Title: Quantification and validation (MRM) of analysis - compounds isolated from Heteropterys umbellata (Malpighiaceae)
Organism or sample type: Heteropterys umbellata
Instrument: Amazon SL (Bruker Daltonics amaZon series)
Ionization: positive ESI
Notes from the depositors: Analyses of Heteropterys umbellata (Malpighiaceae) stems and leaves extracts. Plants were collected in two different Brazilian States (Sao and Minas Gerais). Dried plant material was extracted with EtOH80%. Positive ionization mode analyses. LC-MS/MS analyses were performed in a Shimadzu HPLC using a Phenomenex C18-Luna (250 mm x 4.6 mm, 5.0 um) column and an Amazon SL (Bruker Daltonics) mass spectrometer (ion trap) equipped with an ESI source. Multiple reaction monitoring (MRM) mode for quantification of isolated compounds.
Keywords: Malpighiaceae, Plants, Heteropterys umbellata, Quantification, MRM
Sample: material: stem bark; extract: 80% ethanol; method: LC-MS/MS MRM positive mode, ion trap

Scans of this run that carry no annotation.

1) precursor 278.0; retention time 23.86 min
m/z: 278.1,277.9,276.1
relative abundance: 68,100,22

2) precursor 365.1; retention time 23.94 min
m/z: 365.3,363.2
relative abundance: 100,76

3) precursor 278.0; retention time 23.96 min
m/z: 278.1,276.4,276.0
relative abundance: 100,13,55

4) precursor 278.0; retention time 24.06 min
m/z: 278.2,278.1,276.4,276.0
relative abundance: 51,100,44,97

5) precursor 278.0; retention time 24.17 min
m/z: 278.0,276.3,276.0
relative abundance: 93,24,100

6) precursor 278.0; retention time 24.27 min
m/z: 278.1,276.0
relative abundance: 100,87

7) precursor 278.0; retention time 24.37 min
m/z: 278.1,276.2,276.1,275.8
relative abundance: 100,12,34,32

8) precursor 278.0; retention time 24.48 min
m/z: 278.2,276.2,275.8
relative abundance: 35,100,59

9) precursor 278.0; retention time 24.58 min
m/z: 278.0,277.7,276.4,276.1,275.9
relative abundance: 29,46,9,100,51

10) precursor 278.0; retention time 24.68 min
m/z: 278.1,277.6,276.4,276.1,275.9
relative abundance: 29,39,7,100,40

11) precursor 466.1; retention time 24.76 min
m/z: 466.2,425.7
relative abundance: 100,64

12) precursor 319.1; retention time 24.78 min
m/z: 319.1,317.2
relative abundance: 100,3
